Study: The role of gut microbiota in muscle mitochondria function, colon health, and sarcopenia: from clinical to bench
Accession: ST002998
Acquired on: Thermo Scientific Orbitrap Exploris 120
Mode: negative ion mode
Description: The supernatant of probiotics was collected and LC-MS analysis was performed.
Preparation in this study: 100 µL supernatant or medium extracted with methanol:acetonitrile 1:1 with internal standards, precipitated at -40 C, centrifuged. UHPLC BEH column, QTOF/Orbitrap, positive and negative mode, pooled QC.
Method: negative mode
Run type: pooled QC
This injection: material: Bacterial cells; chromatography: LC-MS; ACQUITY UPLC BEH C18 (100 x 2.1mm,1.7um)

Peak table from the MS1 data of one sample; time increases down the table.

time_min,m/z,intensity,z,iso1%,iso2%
1.96,566.2,6.8e5,1,25,-
1.96,276.1,4.7e5,-,-,-
1.96,439.3,3.8e5,-,-,-
1.96,294.1,3.5e5,-,-,-
1.96,127.1,3.4e5,-,-,-
1.96,420.2,3.2e5,-,-,-
1.96,291.1,3.1e5,-,-,-
1.96,384.2,2.7e5,-,-,-
1.96,413.3,2.5e5,-,-,-
1.96,270.1,2.2e5,-,-,-
1.96,566.4,2.0e5,-,-,-
1.96,544.4,1.6e5,-,-,-
1.96,251.0,1.5e5,-,-,-
1.96,526.3,1.5e5,-,-,-
1.96,588.2,1.5e5,-,-,-
1.96,556.3,1.2e5,-,-,-
1.96,317.2,1.1e5,-,-,-
1.96,510.2,1.0e5,-,-,-
1.97,429.2,1.5e6,1,15,-
1.97,348.2,8.5e5,1,22,-
1.97,265.1,7.9e5,-,-,-
1.97,407.2,7.6e5,-,-,-
1.97,185.2,6.8e5,-,-,-
1.97,151.1,6.5e5,-,-,-
1.97,289.1,5.5e5,-,-,-
1.97,332.1,4.8e5,-,-,-
1.97,550.2,4.2e5,-,-,-
1.97,618.4,3.9e5,-,-,-
1.97,670.4,1.5e5,-,-,-
1.97,511.3,1.5e5,-,-,-
1.97,572.3,1.5e5,-,-,-
1.97,139.0,1.1e5,-,-,-
1.98,311.2,1.6e6,-,-,-
1.98,287.1,1.6e6,-,-,-
1.98,481.3,1.5e6,1,20,-
1.98,408.1,1.0e6,-,-,-
1.98,236.1,9.9e5,-,-,-
1.98,437.3,9.4e5,1,21,-
1.98,186.1,8.8e5,-,-,-
1.98,307.1,7.6e5,1,23,-
1.98,251.1,2.9e5,-,-,-
1.98,604.4,2.5e5,-,-,-
1.98,267.1,2.4e5,-,-,-
1.98,497.3,2.3e5,-,-,-
1.98,405.2,2.1e5,-,-,-
1.98,146.0,2.0e5,-,-,-
1.98,272.1,2.0e5,-,-,-
1.98,449.3,1.6e5,-,-,-
1.98,359.2,1.6e5,-,-,-
1.98,538.2,1.5e5,-,-,-
1.98,401.2,1.5e5,-,-,-
1.98,479.2,1.1e5,-,-,-
2.00,273.0,9.4e5,-,-,-
2.00,241.1,6.2e5,-,-,-
2.00,553.2,4.9e5,-,-,-
2.00,517.2,3.0e5,-,-,-
2.00,463.2,2.6e5,-,-,-
2.00,443.3,2.5e5,-,-,-
2.00,286.2,2.2e5,-,-,-
2.00,555.2,1.7e5,-,-,-
2.00,126.1,1.6e5,-,-,-
2.00,400.2,1.4e5,-,-,-
2.00,165.1,1.3e5,-,-,-
2.00,564.3,1.0e5,-,-,-
2.01,148.0,2.5e6,-,-,-
2.01,360.2,9.1e5,1,16,-
2.01,202.1,5.8e5,-,-,-
2.01,396.1,4.2e5,-,-,-
2.01,70.0,3.6e5,-,-,-
2.01,120.0,2.9e5,-,-,-
2.01,285.1,2.8e5,-,-,-
2.01,321.1,2.2e5,-,-,-
2.01,398.1,1.5e5,-,-,-
2.01,138.0,1.3e5,-,-,-
2.01,414.2,1.2e5,-,-,-
2.02,334.2,1.8e6,1,20,-
2.02,453.3,1.4e6,1,20,-
2.02,280.1,6.4e5,-,-,-
2.02,444.2,5.5e5,-,-,-
2.02,586.4,3.8e5,1,28,-
2.02,250.1,3.7e5,-,-,-
2.02,306.2,2.4e5,-,-,-
2.02,308.2,1.3e5,-,-,-
2.02,598.3,1.3e5,-,-,-
2.02,292.1,1.2e5,-,-,-
2.03,406.1,2.5e6,-,-,-
2.03,214.1,1.1e6,-,-,-
2.03,442.1,6.8e5,-,-,-
2.03,175.1,6.3e5,-,-,-
2.03,538.4,4.8e5,1,29,-
2.03,319.9,3.7e5,-,-,-
2.03,584.4,3.5e5,-,-,-
2.03,413.3,2.5e5,1,23,-
2.03,512.2,2.5e5,-,-,-
2.03,477.3,2.3e5,-,-,-
2.03,499.3,1.8e5,-,-,-
2.03,435.2,1.6e5,-,-,-
2.03,622.3,1.2e5,-,-,-
2.03,483.2,1.1e5,-,-,-
2.04,410.2,4.4e5,-,-,-
2.04,533.3,1.8e5,-,-,-
2.04,701.4,1.3e5,-,-,-
2.04,729.4,9.1e4,-,-,-
2.05,392.2,1.6e6,-,-,-
2.05,417.2,8.9e5,-,-,-
2.05,188.1,6.2e5,-,-,-
2.05,602.3,4.4e5,1,29,-
2.05,709.4,3.5e5,1,48,-
2.05,195.1,2.7e5,-,-,-
2.05,305.1,2.5e5,-,-,-
2.05,234.1,1.1e5,-,-,-
2.05,206.1,9.5e4,-,-,-
2.06,213.1,5.9e5,-,-,-
2.06,379.1,4.6e5,-,-,-
2.06,256.1,4.0e5,-,-,-
2.06,737.4,1.5e5,-,-,-
2.06,550.3,1.5e5,-,-,-
2.07,326.2,1.6e6,1,23,-
2.07,364.2,1.1e6,-,-,-
2.07,404.2,1.0e6,-,-,-
2.07,173.1,8.1e5,-,-,-
2.07,143.0,5.6e5,-,-,-
2.07,100.0,4.8e5,-,-,-
2.07,399.1,4.1e5,1,29,-
2.07,545.2,2.6e5,1,32,-
2.07,219.1,1.7e5,-,-,-
2.07,514.2,1.5e5,-,-,-
2.07,228.1,1.3e5,-,-,-
2.07,431.2,1.2e5,-,-,-
2.07,421.1,1.1e5,-,-,-
2.07,383.2,9.6e4,-,-,-
2.08,115.0,1.8e6,-,-,-
2.08,368.2,1.0e6,1,17,-
2.08,112.0,8.3e5,-,-,-
2.08,399.3,5.9e5,1,21,-
2.08,146.0,4.2e5,-,-,-
2.08,222.1,4.0e5,-,-,-
2.08,506.2,3.1e5,1,32,-
2.08,526.2,3.0e5,1,28,-
2.08,211.1,1.3e5,-,-,-
2.08,577.3,9.1e4,-,-,-
2.09,325.0,1.4e6,-,-,-
2.09,176.1,1.1e6,-,-,-
2.09,108.0,1.0e6,-,-,-
2.09,342.1,8.1e5,-,-,-
2.09,263.1,7.5e5,-,-,-
2.09,185.0,7.3e5,-,-,-
2.09,245.1,3.9e5,-,-,-
2.09,329.1,3.3e5,-,-,-
2.09,209.0,2.9e5,-,-,-
2.09,341.0,2.8e5,-,-,-
2.09,473.3,2.4e5,-,-,-
2.09,478.2,2.1e5,-,-,-
2.09,258.1,1.8e5,-,-,-
2.09,519.2,1.4e5,-,-,-
2.09,523.3,1.3e5,-,-,-
2.11,160.0,1.9e6,-,-,-
2.11,226.1,1.1e6,-,-,-
2.11,273.1,8.3e5,1,19,-
2.11,496.3,5.2e5,1,24,30
2.11,365.2,3.7e5,-,-,-
2.11,480.2,3.6e5,-,-,-
2.11,517.3,2.7e5,-,-,-
2.11,516.2,2.6e5,-,-,-
2.11,526.4,2.2e5,1,38,-
2.11,500.2,2.0e5,-,-,-
2.11,492.2,1.8e5,-,-,-
2.11,524.2,1.7e5,-,-,-
2.11,383.2,1.5e5,-,-,-
2.11,628.3,1.4e5,-,-,-
2.12,445.2,1.2e6,1,28,-
2.12,408.1,6.1e5,-,-,-
2.12,366.1,4.2e5,-,-,-
2.12,348.2,4.0e5,-,-,-
2.12,441.1,3.6e5,-,-,-
2.12,246.1,2.7e5,-,-,-
2.12,531.3,2.6e5,-,-,-
2.12,550.4,2.3e5,-,-,-
2.12,518.2,1.8e5,-,-,-
2.12,253.1,1.7e5,-,-,-
2.13,328.2,1.7e6,1,17,7
2.13,443.3,7.5e5,-,-,-
2.13,452.2,4.9e5,-,-,-
2.13,341.2,4.8e5,-,-,-
2.13,298.2,3.6e5,-,-,-
2.13,349.1,2.4e5,-,-,-
2.13,571.1,1.4e5,-,-,-
2.13,666.3,1.3e5,-,-,-
2.14,158.1,2.1e6,-,-,-
2.14,306.2,1.3e6,-,-,-
2.14,535.2,1.0e6,1,31,-
2.14,561.2,7.7e5,-,-,-
2.14,336.2,4.3e5,-,-,-
2.14,261.1,3.7e5,-,-,-
2.14,231.1,3.6e5,-,-,-
2.14,829.3,2.7e5,-,-,-
2.14,260.1,2.5e5,-,-,-
2.14,381.1,1.9e5,1,41,-
2.14,574.2,1.9e5,-,-,-
2.14,135.0,1.9e5,-,-,-
